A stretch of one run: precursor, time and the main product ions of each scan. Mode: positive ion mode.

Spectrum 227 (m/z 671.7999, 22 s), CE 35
strong (>30%): 89.060 133.086 213.096 228.191 508.361 527.596

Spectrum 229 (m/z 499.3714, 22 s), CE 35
strong (>30%): 83.929 89.060 133.086 164.921 294.879 296.743 351.738 362.867 419.873 453.939 463.062 467.062

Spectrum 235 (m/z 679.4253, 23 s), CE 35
strong (>30%): 215.033 268.728 300.307 308.182 548.419

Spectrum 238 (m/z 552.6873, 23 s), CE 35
strong (>30%): 73.028 89.060 120.999 133.086 141.986 299.070 453.430

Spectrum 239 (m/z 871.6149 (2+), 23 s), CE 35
strong (>30%): 173.462
medium (5-30%): 141.362 143.993 144.470 151.475 160.752 161.251 167.555 196.762 214.927 228.469 273.569 472.213 508.409 568.911 603.986 871.616 1055.981

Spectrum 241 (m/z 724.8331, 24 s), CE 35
strong (>30%): 87.044 89.060 133.087
medium (5-30%): 91.923 168.205 177.113 188.962 193.017 215.025

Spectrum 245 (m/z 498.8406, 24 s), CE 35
strong (>30%): 89.060 95.889 106.037 133.086 164.921 213.234 284.180 294.879 345.708 362.867 430.793
medium (5-30%): 309.370 421.184

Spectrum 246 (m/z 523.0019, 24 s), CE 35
strong (>30%): 135.858 141.176 285.142 305.069 314.044

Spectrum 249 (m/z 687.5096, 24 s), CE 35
strong (>30%): 89.060 133.086 159.948 177.112 364.993 414.188 496.105

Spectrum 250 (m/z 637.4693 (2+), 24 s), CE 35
strong (>30%): 173.458
medium (5-30%): 118.186 128.117 133.086 152.455 173.467 281.686 344.426 373.839 556.573 825.298

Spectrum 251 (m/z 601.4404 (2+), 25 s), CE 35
strong (>30%): 133.086 173.461
medium (5-30%): 117.091 118.289 129.305 134.089 148.667 152.466 172.334 177.112 178.115 182.092 287.055 360.192 385.842 388.800 717.877 984.174

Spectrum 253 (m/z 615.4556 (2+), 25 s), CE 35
strong (>30%): 147.354 147.363 173.462
medium (5-30%): 133.086 147.343 147.373 177.113 204.507 245.509 328.138 376.861 415.753 460.261 617.459 638.230 767.346 920.951 965.918

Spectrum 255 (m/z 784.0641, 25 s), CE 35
strong (>30%): 89.060 124.858 133.086 152.948 210.818 334.061 487.947 647.088

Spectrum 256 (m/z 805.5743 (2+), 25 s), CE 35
strong (>30%): 173.455 173.466
medium (5-30%): 145.534 146.755 165.680 173.445 204.560 219.683 250.066 301.862 835.369 1566.095

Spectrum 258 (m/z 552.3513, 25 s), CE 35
strong (>30%): 89.060 118.833 128.016 153.909 155.813 218.941 244.775 547.389

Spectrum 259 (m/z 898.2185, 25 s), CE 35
strong (>30%): 102.974 108.010 129.119 138.967 156.903 192.770 196.868 227.136 298.282 344.766 428.057 463.940 535.717 773.125

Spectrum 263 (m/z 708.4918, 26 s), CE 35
strong (>30%): 495.271 607.398 663.459 708.499
medium (5-30%): 89.060 176.892 237.968 264.706 277.218 327.080 383.143 407.271 439.206 486.083 551.331 691.461 694.938 696.043

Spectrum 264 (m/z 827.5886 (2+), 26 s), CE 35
strong (>30%): 173.464
medium (5-30%): 137.001 144.656 153.356 156.847 171.331 173.455 738.956 793.571 1291.321

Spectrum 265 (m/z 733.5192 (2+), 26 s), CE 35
strong (>30%): 147.345 147.354 147.365 147.374 173.456 173.466 735.488 939.748 1345.847
medium (5-30%): 142.096 142.717 147.394 169.891 175.046 192.361 216.342 308.052 640.505

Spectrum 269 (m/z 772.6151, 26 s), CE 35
strong (>30%): 89.060 112.121 133.086 186.123 193.223 201.256 296.072 317.788 360.755 415.157 485.660 729.538
medium (5-30%): 101.014

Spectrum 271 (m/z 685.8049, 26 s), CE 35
strong (>30%): 89.060 117.026 133.086 141.814 150.860 250.802 357.402 576.498 636.858 668.543

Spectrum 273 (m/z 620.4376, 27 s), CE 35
strong (>30%): 89.060 133.086 277.216 620.440
medium (5-30%): 94.084 121.064 123.051 138.101 157.931 169.071 176.926 212.039 233.191 249.940 360.203 361.429 491.285 603.408

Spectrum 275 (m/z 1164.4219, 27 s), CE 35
strong (>30%): 123.048 131.145 134.884 154.190 179.890 370.238 586.306 828.388 980.240

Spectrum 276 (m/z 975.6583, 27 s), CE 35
strong (>30%): 152.015 160.796 164.843 187.803 292.799 329.157 347.892 492.160 644.122 665.914 743.028 762.608 792.518 855.045

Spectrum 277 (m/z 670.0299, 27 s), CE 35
strong (>30%): 89.060 106.053 175.171 201.132 251.126 268.006 283.263 349.302 379.213

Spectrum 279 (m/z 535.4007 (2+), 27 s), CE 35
strong (>30%): 133.086 173.461
medium (5-30%): 110.151 168.430 168.624 177.112 199.126 210.489 220.157 221.138 238.937 243.673 311.961 382.102 430.727

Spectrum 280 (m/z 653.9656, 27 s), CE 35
strong (>30%): 81.104 89.060 283.704 387.980 414.816

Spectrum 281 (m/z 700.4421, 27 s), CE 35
strong (>30%): 89.060 133.087 177.113
medium (5-30%): 82.916 260.134 261.262 344.302 369.351 514.168 659.513 683.536

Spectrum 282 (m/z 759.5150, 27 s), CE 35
strong (>30%): 139.878 142.012 144.928 216.946 392.955 395.076 478.392

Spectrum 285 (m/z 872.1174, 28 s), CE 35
strong (>30%): 176.021 198.860 210.903 226.958 256.143 297.194 469.105 482.810 499.585 593.326 685.954 859.388

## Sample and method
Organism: Homo sapiens
MS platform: Obitrap ID-X Tribrid
Sample: decomposition stage: Fresh; time: 2-10 days (fresh, pre-placement); method: reversed-phase C18, positive ESI, lipidomics; material: tibial bone; clinical group: deceased body donor
Data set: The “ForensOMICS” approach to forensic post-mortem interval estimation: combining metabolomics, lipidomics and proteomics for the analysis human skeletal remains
